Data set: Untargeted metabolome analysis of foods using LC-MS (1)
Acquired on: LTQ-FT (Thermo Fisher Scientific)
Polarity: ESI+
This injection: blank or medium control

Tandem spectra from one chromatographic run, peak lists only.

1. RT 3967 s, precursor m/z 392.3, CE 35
• 145.1; 13
• 149.0; 100
• 150.0; 21
• 153.1; 11
• 167.0; 49
• 172.9; 10
• 175.1; 17
• 189.2; 19
• 223.1; 10
• 261.6; 41
• 279.1; 40
• 280.1; 61
• 328.7; 12
• 329.5; 15
• 334.3; 26
• 342.9; 17
• 343.5; 10
• 357.0; 51
• 369.9; 22
• 373.6; 17
• 374.4; 43
• 375.2; 11

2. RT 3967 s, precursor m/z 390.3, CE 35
• 141.0; 4
• 154.7; 4
• 191.4; 4
• 222.3; 10
• 249.3; 7
• 257.0; 6
• 268.0; 3
• 303.2; 9
• 324.3; 3
• 325.2; 3
• 327.1; 3
• 330.3; 5
• 339.4; 6
• 341.3; 80
• 343.8; 4
• 349.9; 8
• 355.2; 100
• 359.1; 30
• 369.2; 8
• 370.4; 5
• 372.9; 78
• 382.3; 7

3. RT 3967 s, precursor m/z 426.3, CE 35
• 133.2; 35
• 165.3; 25
• 199.3; 22
• 231.3; 22
• 279.2; 60
• 312.1; 63
• 336.2; 50
• 339.0; 27
• 361.6; 21
• 373.4; 28
• 379.8; 21
• 385.0; 21
• 408.0; 100
• 409.5; 17

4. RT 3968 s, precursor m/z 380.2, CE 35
• 165.3; 6
• 171.1; 6
• 187.1; 15
• 221.3; 6
• 222.9; 4
• 234.2; 3
• 271.2; 5
• 294.0; 9
• 306.6; 11
• 327.0; 10
• 328.8; 15
• 331.3; 5
• 336.5; 10
• 338.9; 14
• 343.7; 7
• 345.0; 20
• 347.4; 7
• 360.9; 13
• 361.6; 10
• 362.3; 91
• 363.0; 100

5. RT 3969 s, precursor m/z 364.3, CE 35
• 151.0; 11
• 158.8; 11
• 164.9; 8
• 191.5; 13
• 219.2; 10
• 234.1; 12
• 269.3; 8
• 285.3; 10
• 287.5; 27
• 293.1; 13
• 297.2; 9
• 304.2; 31
• 311.1; 10
• 314.9; 12
• 318.0; 11
• 322.2; 10
• 328.6; 64
• 329.2; 28
• 333.4; 11
• 346.1; 100
• 347.0; 50
• 350.2; 9

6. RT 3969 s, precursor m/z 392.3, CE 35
• 131.3; 11
• 149.0; 100
• 150.0; 80
• 151.1; 14
• 165.0; 11
• 166.8; 42
• 167.9; 36
• 205.4; 14
• 254.6; 16
• 261.5; 29
• 263.0; 13
• 279.7; 91
• 280.5; 14
• 281.4; 17
• 292.1; 11
• 306.3; 14
• 317.2; 11
• 343.1; 52
• 347.8; 12
• 357.2; 23
• 374.2; 41
• 375.0; 56

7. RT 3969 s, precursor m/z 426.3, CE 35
• 231.5; 25
• 239.0; 15
• 249.2; 9
• 281.2; 10
• 295.4; 10
• 326.1; 11
• 339.8; 13
• 343.2; 12
• 352.3; 14
• 354.1; 15
• 362.4; 19
• 363.0; 16
• 366.4; 32
• 367.3; 32
• 370.4; 45
• 377.5; 13
• 380.4; 12
• 385.1; 21
• 391.1; 27
• 407.4; 17
• 408.1; 100
• 409.2; 30

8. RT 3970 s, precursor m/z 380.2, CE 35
• 114.8; 5
• 140.9; 5
• 145.6; 6
• 156.7; 7
• 201.0; 5
• 204.8; 5
• 208.1; 5
• 271.7; 4
• 290.0; 6
• 293.0; 6
• 295.8; 5
• 306.2; 16
• 309.2; 10
• 319.7; 5
• 321.1; 8
• 328.0; 12
• 344.9; 23
• 349.3; 5
• 357.5; 4
• 362.2; 76
• 362.9; 100
• 370.9; 29

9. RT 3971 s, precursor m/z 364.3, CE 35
• 125.2; 6
• 127.2; 4
• 139.3; 7
• 161.2; 4
• 164.9; 31
• 170.9; 5
• 235.0; 18
• 237.1; 8
• 241.5; 10
• 249.1; 4
• 250.1; 8
• 275.8; 36
• 277.3; 23
• 293.2; 9
• 307.3; 34
• 310.5; 7
• 328.3; 13
• 329.0; 30
• 332.9; 7
• 336.1; 16
• 346.2; 100
• 347.0; 50

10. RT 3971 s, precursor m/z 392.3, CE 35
• 149.0; 58
• 150.1; 34
• 157.1; 16
• 166.9; 31
• 167.9; 17
• 173.0; 32
• 260.3; 65
• 266.3; 16
• 277.1; 34
• 278.7; 91
• 279.4; 100
• 306.3; 30
• 334.4; 30
• 337.3; 18
• 340.3; 22
• 341.0; 64
• 343.2; 41
• 346.3; 25
• 357.1; 69
• 372.5; 20
• 374.1; 89
• 375.2; 38

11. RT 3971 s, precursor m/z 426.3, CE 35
• 125.1; 23
• 211.2; 26
• 261.2; 6
• 263.3; 17
• 264.2; 12
• 280.7; 11
• 281.4; 26
• 299.2; 12
• 301.1; 27
• 308.0; 31
• 311.6; 28
• 321.2; 11
• 339.5; 24
• 385.0; 45
• 391.0; 49
• 408.0; 100
• 409.6; 13
• 411.2; 9

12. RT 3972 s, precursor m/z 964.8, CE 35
• 660.4; 52
• 926.4; 100

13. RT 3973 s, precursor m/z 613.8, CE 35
• 312.3; 23
• 363.1; 11
• 375.4; 23
• 379.1; 13
• 411.6; 33
• 421.6; 55
• 427.6; 31
• 493.5; 13
• 513.0; 41
• 515.5; 17
• 539.4; 9
• 566.4; 29
• 567.4; 43
• 570.4; 10
• 576.4; 15
• 577.4; 29
• 592.3; 14
• 593.7; 59
• 595.4; 84
• 596.3; 100
• 611.9; 47
• 613.9; 50

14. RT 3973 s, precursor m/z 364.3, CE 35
• 106.7; 12
• 109.0; 10
• 111.1; 8
• 137.1; 9
• 165.2; 21
• 169.0; 8
• 193.9; 8
• 233.5; 15
• 243.2; 15
• 259.2; 8
• 264.1; 8
• 294.5; 8
• 301.0; 10
• 307.5; 7
• 310.8; 7
• 315.1; 36
• 318.5; 26
• 320.2; 13
• 323.1; 10
• 328.6; 32
• 346.2; 100
• 347.2; 87

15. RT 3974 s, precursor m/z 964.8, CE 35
• 677.1; 58
• 764.5; 65
• 781.8; 83
• 869.0; 45
• 892.1; 100
• 908.5; 26

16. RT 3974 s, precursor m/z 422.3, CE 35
• 139.0; 29
• 152.9; 24
• 200.8; 38
• 215.4; 26
• 223.4; 45
• 240.9; 54
• 254.7; 25
• 260.9; 47
• 271.2; 55
• 279.1; 63
• 291.4; 42
• 311.2; 62
• 319.2; 36
• 337.3; 98
• 355.2; 39
• 369.3; 30
• 373.1; 34
• 386.1; 88
• 391.2; 83
• 403.5; 37
• 404.3; 85
• 405.3; 100

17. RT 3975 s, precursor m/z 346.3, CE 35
• 127.5; 9
• 153.3; 12
• 193.0; 12
• 207.2; 12
• 211.2; 16
• 241.1; 12
• 251.2; 33
• 261.1; 19
• 275.2; 9
• 278.9; 9
• 293.0; 18
• 297.2; 14
• 300.1; 11
• 302.2; 13
• 304.8; 9
• 310.4; 16
• 311.0; 25
• 315.1; 23
• 328.4; 100
• 329.1; 42
• 337.3; 21
• 338.6; 9

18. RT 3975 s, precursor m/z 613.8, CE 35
• 355.3; 21
• 380.4; 26
• 381.4; 28
• 599.5; 100

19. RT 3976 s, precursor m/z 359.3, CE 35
• 154.9; 2
• 202.8; 2
• 233.1; 2
• 243.2; 2
• 251.3; 19
• 265.8; 3
• 284.8; 7
• 295.5; 2
• 299.2; 4
• 310.7; 3
• 313.0; 8
• 323.3; 7
• 327.6; 9
• 339.3; 3
• 341.3; 100
• 349.9; 2

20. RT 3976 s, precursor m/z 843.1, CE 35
• 535.9; 34
• 619.4; 73
• 659.0; 96
• 669.8; 78
• 728.3; 31
• 788.8; 44
• 807.0; 91
• 822.2; 100
• 826.0; 68

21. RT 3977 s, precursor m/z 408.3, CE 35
• 122.1; 24
• 147.0; 20
• 159.9; 28
• 216.1; 26
• 217.1; 26
• 283.3; 19
• 285.2; 61
• 297.1; 45
• 311.0; 15
• 324.0; 46
• 332.3; 31
• 333.5; 23
• 337.6; 17
• 341.3; 69
• 344.0; 30
• 355.1; 47
• 372.6; 32
• 381.3; 21
• 389.7; 46
• 390.4; 27
• 391.3; 100
• 399.4; 68

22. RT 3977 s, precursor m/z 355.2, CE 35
• 195.1; 2
• 281.2; 4
• 295.4; 3
• 297.2; 2
• 309.1; 3
• 313.9; 30
• 319.4; 7
• 331.2; 3
• 337.3; 100

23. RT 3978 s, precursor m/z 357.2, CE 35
• 251.3; 5
• 263.3; 3
• 264.3; 2
• 265.3; 4
• 295.5; 5
• 313.2; 4
• 315.2; 3
• 318.0; 2
• 323.4; 10
• 324.3; 3
• 341.2; 100

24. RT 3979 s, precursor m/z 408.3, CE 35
• 201.1; 17
• 213.0; 18
• 220.1; 13
• 257.2; 30
• 273.4; 11
• 293.2; 11
• 297.4; 29
• 309.4; 21
• 323.3; 12
• 330.6; 11
• 335.1; 19
• 341.4; 21
• 354.9; 21
• 355.6; 14
• 362.5; 18
• 364.9; 15
• 371.0; 24
• 372.3; 33
• 373.1; 11
• 377.4; 17
• 390.4; 100
• 391.3; 59

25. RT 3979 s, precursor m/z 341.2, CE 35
• 174.9; 2
• 193.2; 2
• 197.1; 2
• 203.2; 3
• 211.0; 4
• 229.1; 2
• 231.1; 3
• 241.2; 2
• 247.3; 4
• 281.1; 3
• 295.2; 4
• 299.4; 3
• 305.1; 4
• 323.3; 100

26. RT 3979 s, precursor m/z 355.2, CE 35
• 211.1; 2
• 255.1; 2
• 266.9; 2
• 293.1; 3
• 299.5; 2
• 313.8; 36
• 319.3; 6
• 331.8; 3
• 337.2; 100

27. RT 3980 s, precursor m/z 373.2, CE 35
• 112.8; 3
• 144.9; 3
• 173.0; 4
• 226.4; 6
• 237.4; 5
• 243.2; 4
• 255.1; 7
• 261.1; 4
• 302.8; 6
• 309.3; 4
• 310.3; 6
• 313.5; 8
• 327.1; 22
• 328.8; 3
• 331.8; 9
• 338.0; 8
• 343.6; 4
• 345.4; 6
• 354.5; 25
• 355.3; 100
• 356.1; 12
• 357.3; 4

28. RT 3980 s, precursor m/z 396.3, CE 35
• 165.3; 2
• 176.2; 5
• 181.2; 2
• 255.3; 3
• 265.3; 14
• 277.8; 2
• 282.2; 3
• 295.2; 4
• 306.4; 4
• 307.2; 16
• 329.3; 2
• 334.0; 8
• 336.4; 3
• 347.4; 6
• 355.3; 6
• 360.7; 14
• 373.0; 9
• 374.2; 4
• 378.3; 100
• 379.3; 61

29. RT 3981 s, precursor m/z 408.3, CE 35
• 123.0; 10
• 125.1; 9
• 135.2; 26
• 213.0; 19
• 269.4; 14
• 273.3; 11
• 287.1; 24
• 295.4; 28
• 311.3; 30
• 318.9; 10
• 337.3; 36
• 341.2; 10
• 355.2; 27
• 359.2; 75
• 362.3; 30
• 364.1; 20
• 370.3; 13
• 378.9; 19
• 390.3; 100
• 391.3; 68
• 398.7; 28
• 408.0; 19

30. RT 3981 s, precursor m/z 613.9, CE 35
• 193.1; 37
• 357.9; 29
• 368.3; 21
• 425.5; 24
• 465.2; 100
• 497.3; 57
• 513.6; 19
• 554.3; 51
• 577.1; 37
• 594.9; 57
• 595.5; 43
• 596.3; 24
• 604.4; 28

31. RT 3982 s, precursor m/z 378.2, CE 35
• 139.9; 6
• 140.9; 9
• 156.8; 7
• 199.2; 8
• 237.2; 8
• 247.1; 5
• 261.3; 8
• 278.4; 9
• 293.2; 8
• 295.2; 6
• 301.1; 5
• 328.7; 32
• 330.9; 12
• 339.1; 12
• 344.0; 6
• 344.7; 8
• 346.2; 5
• 360.4; 11
• 361.5; 13
• 362.4; 100
• 363.2; 19
• 371.0; 6

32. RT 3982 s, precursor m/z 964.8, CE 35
• 368.4; 30
• 824.7; 44
• 900.1; 100
• 918.0; 50
• 929.2; 32
• 943.9; 26
• 946.1; 34

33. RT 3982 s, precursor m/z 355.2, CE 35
• 157.2; 4
• 191.1; 3
• 253.2; 3
• 261.4; 2
• 313.9; 26
• 319.4; 3
• 337.2; 100
• 338.3; 3

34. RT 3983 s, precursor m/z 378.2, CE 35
• 123.1; 7
• 135.3; 10
• 136.9; 7
• 144.9; 20
• 151.1; 9
• 154.9; 9
• 187.2; 12
• 215.0; 27
• 216.9; 7
• 237.1; 6
• 240.2; 6
• 243.1; 17
• 255.2; 8
• 268.9; 10
• 270.2; 10
• 281.0; 10
• 289.1; 12
• 311.1; 10
• 325.2; 9
• 337.2; 13
• 343.0; 100
• 360.8; 91

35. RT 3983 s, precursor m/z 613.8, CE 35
• 507.4; 21
• 567.2; 43
• 595.6; 100
• 596.4; 87

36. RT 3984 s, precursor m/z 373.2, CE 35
• 135.1; 7
• 193.2; 3
• 207.2; 6
• 215.1; 5
• 239.1; 3
• 265.3; 3
• 273.3; 2
• 279.2; 7
• 281.3; 4
• 296.5; 3
• 310.4; 14
• 311.6; 12
• 327.0; 12
• 331.2; 5
• 332.0; 8
• 337.2; 16
• 342.3; 6
• 344.9; 5
• 355.2; 100
• 355.9; 6
• 357.2; 7
• 364.4; 7

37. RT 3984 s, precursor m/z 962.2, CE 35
• 701.9; 17
• 837.8; 11
• 892.8; 100
• 893.9; 18
• 926.5; 31

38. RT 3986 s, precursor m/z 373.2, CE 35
• 163.1; 8
• 172.8; 12
• 188.9; 5
• 215.1; 5
• 236.7; 4
• 241.3; 7
• 258.4; 6
• 261.2; 6
• 265.2; 5
• 279.3; 13
• 281.3; 7
• 299.1; 4
• 310.3; 6
• 312.9; 10
• 331.5; 6
• 332.1; 4
• 337.0; 29
• 339.8; 6
• 349.8; 4
• 355.2; 100
• 356.3; 17
• 363.5; 10

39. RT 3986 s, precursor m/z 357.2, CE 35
• 315.9; 4
• 321.3; 10
• 339.3; 100
• 348.1; 2

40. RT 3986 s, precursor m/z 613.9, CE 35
• 255.2; 31
• 312.1; 15
• 335.6; 46
• 366.1; 52
• 401.1; 26
• 453.5; 26
• 469.6; 47
• 481.4; 17
• 516.2; 21
• 519.2; 56
• 538.9; 23
• 544.9; 28
• 567.4; 17
• 568.4; 54
• 571.7; 100
• 575.2; 28
• 582.6; 26
• 586.2; 47
• 588.9; 32
• 595.0; 47
• 596.0; 21
• 604.7; 29

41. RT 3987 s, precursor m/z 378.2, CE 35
• 133.0; 7
• 139.0; 8
• 141.1; 19
• 144.9; 16
• 149.3; 8
• 169.1; 11
• 171.2; 7
• 175.2; 11
• 193.1; 8
• 212.6; 12
• 216.2; 11
• 241.2; 8
• 289.0; 19
• 291.4; 7
• 329.3; 16
• 342.3; 7
• 343.0; 100
• 354.2; 9
• 358.0; 9
• 359.6; 23
• 360.5; 57
• 361.2; 50

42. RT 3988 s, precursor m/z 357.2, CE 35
• 321.3; 9
• 339.2; 100

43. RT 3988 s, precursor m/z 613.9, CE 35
• 220.5; 13
• 418.3; 30
• 426.8; 74
• 497.4; 72
• 517.1; 72
• 565.7; 100
• 595.8; 28

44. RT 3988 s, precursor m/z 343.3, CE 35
• 255.0; 4
• 285.1; 2
• 307.3; 3
• 325.3; 100

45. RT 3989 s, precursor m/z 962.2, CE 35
• 581.6; 100
• 915.8; 54

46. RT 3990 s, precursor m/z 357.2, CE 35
• 263.3; 3
• 315.7; 3
• 321.4; 9
• 339.2; 100
• 357.1; 2

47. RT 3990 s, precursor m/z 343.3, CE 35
• 151.0; 3
• 247.3; 3
• 307.4; 9
• 308.4; 3
• 325.3; 100
• 326.2; 3

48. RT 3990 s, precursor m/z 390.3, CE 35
• 154.8; 4
• 173.3; 5
• 180.9; 5
• 218.2; 9
• 227.3; 6
• 283.2; 7
• 284.6; 5
• 303.2; 5
• 309.0; 8
• 321.3; 5
• 323.3; 10
• 326.8; 11
• 336.8; 4
• 341.3; 100
• 344.3; 6
• 346.0; 5
• 348.0; 7
• 355.3; 56
• 359.0; 10
• 372.2; 22
• 373.1; 33
• 381.3; 8

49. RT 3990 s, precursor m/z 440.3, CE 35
• 168.9; 16
• 171.1; 31
• 179.1; 13
• 239.2; 24
• 248.9; 12
• 277.2; 12
• 281.1; 19
• 285.9; 27
• 317.2; 24
• 323.4; 22
• 335.2; 39
• 353.2; 18
• 387.3; 58
• 389.9; 13
• 399.0; 13
• 403.7; 23
• 404.3; 49
• 405.2; 73
• 421.5; 42
• 422.3; 100
• 423.1; 33
• 431.2; 52

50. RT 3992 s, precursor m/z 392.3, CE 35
• 117.1; 11
• 123.1; 11
• 148.8; 100
• 150.0; 69
• 165.0; 11
• 167.0; 44
• 177.1; 15
• 260.9; 24
• 261.8; 64
• 263.9; 11
• 271.0; 14
• 278.9; 48
• 280.0; 98
• 290.2; 13
• 304.3; 18
• 325.2; 13
• 343.5; 70
• 344.6; 28
• 357.1; 31
• 368.7; 18
• 374.4; 76
• 375.0; 56

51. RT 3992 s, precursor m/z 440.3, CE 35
• 148.9; 58
• 161.6; 35
• 193.1; 58
• 197.2; 21
• 200.5; 47
• 236.1; 45
• 239.4; 24
• 250.5; 18
• 259.0; 34
• 261.5; 9
• 291.2; 26
• 299.3; 13
• 300.1; 17
• 336.4; 28
• 339.4; 37
• 340.3; 50
• 377.5; 32
• 386.7; 26
• 394.1; 73
• 404.9; 58
• 409.2; 100

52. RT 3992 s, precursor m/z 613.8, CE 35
• 418.4; 25
• 430.7; 17
• 541.7; 100
• 555.2; 48
• 577.1; 45
• 595.0; 71
• 596.5; 66

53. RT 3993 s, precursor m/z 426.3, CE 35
• 163.1; 14
• 167.2; 19
• 170.8; 16
• 218.5; 10
• 237.1; 12
• 238.1; 12
• 281.2; 15
• 287.3; 15
• 296.0; 34
• 304.2; 16
• 338.6; 18
• 356.7; 22
• 359.3; 19
• 376.8; 17
• 380.3; 26
• 381.6; 48
• 383.6; 16
• 385.2; 14
• 391.4; 65
• 396.3; 31
• 407.6; 100
• 408.6; 77

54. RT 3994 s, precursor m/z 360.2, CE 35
• 135.0; 9
• 189.3; 9
• 193.0; 16
• 199.1; 10
• 222.8; 10
• 225.3; 10
• 237.3; 10
• 251.4; 10
• 271.1; 9
• 283.3; 19
• 287.1; 10
• 288.9; 40
• 306.1; 15
• 307.1; 11
• 311.2; 33
• 324.2; 23
• 324.9; 59
• 329.2; 10
• 338.9; 9
• 341.6; 25
• 342.3; 100
• 343.2; 54

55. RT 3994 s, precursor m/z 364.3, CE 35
• 122.7; 8
• 152.9; 7
• 155.0; 6
• 193.2; 6
• 206.1; 6
• 211.2; 5
• 237.4; 12
• 247.1; 6
• 251.5; 7
• 265.4; 8
• 267.5; 11
• 278.9; 6
• 305.4; 6
• 312.2; 12
• 315.0; 13
• 320.4; 14
• 323.1; 25
• 328.4; 37
• 329.1; 5
• 333.4; 13
• 346.2; 100
• 347.3; 17

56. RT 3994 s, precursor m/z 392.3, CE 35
• 101.2; 12
• 137.2; 32
• 149.1; 10
• 150.1; 45
• 165.9; 8
• 168.4; 11
• 175.4; 16
• 215.1; 12
• 223.0; 14
• 225.2; 18
• 249.3; 7
• 261.1; 13
• 277.9; 14
• 279.2; 19
• 280.0; 41
• 305.2; 12
• 314.5; 25
• 343.6; 18
• 357.6; 100
• 365.4; 39
• 374.6; 74
• 375.3; 30

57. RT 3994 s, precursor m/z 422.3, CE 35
• 193.1; 14
• 201.0; 22
• 205.0; 15
• 227.2; 12
• 265.2; 11
• 271.2; 31
• 285.1; 29
• 297.2; 16
• 299.2; 13
• 311.1; 21
• 319.1; 10
• 321.1; 11
• 337.3; 65
• 356.7; 11
• 358.9; 13
• 386.5; 16
• 387.2; 18
• 391.3; 30
• 403.3; 17
• 404.6; 100
• 405.3; 19
• 413.7; 23

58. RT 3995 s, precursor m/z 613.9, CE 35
• 180.1; 12
• 351.5; 10
• 425.0; 20
• 431.4; 18
• 439.7; 53
• 455.6; 10
• 495.6; 26
• 498.4; 48
• 516.3; 10
• 567.0; 29
• 580.4; 31
• 582.2; 29
• 595.6; 100
• 596.3; 27

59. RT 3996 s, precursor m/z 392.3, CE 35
• 148.9; 100
• 150.1; 41
• 153.0; 34
• 166.8; 40
• 168.1; 27
• 187.3; 26
• 207.1; 48
• 233.3; 23
• 260.3; 62
• 261.4; 56
• 278.9; 56
• 280.0; 93
• 291.9; 25
• 324.9; 27
• 343.2; 53
• 345.3; 24
• 346.4; 40
• 348.1; 25
• 356.2; 58
• 356.8; 30
• 374.2; 62
• 375.2; 53

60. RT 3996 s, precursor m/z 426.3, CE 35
• 135.0; 41
• 196.1; 18
• 212.0; 46
• 214.9; 23
• 227.1; 20
• 269.1; 18
• 328.3; 17
• 333.5; 43
• 337.4; 38
• 339.2; 33
• 355.1; 34
• 366.3; 45
• 380.1; 21
• 382.3; 49
• 385.2; 59
• 390.3; 43
• 391.0; 59
• 403.3; 19
• 407.9; 55
• 408.9; 100
• 416.7; 45
• 417.4; 25

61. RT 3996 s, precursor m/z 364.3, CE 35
• 122.9; 9
• 127.0; 10
• 131.1; 14
• 144.9; 10
• 147.1; 8
• 152.8; 14
• 165.5; 9
• 177.0; 20
• 185.1; 8
• 191.0; 12
• 205.3; 12
• 207.2; 8
• 241.2; 7
• 266.0; 9
• 277.4; 18
• 302.3; 7
• 306.2; 9
• 311.6; 11
• 328.9; 41
• 336.8; 9
• 346.1; 100
• 346.8; 12

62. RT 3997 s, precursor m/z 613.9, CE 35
• 293.3; 44
• 295.4; 51
• 351.4; 49
• 356.3; 99
• 465.9; 36
• 491.3; 34
• 525.6; 61
• 531.7; 17
• 539.8; 46
• 555.2; 100
• 567.9; 28
• 571.2; 33
• 595.1; 42
• 595.8; 40
• 596.6; 74

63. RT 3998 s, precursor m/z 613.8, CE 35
• 265.0; 43
• 302.5; 60
• 311.3; 30
• 341.2; 14
• 379.5; 78
• 402.3; 36
• 467.3; 25
• 469.5; 54
• 485.3; 100
• 492.9; 12
• 511.1; 22
• 525.5; 21
• 530.7; 33
• 570.3; 13
• 577.1; 16
• 581.4; 28
• 595.0; 64
• 596.6; 24
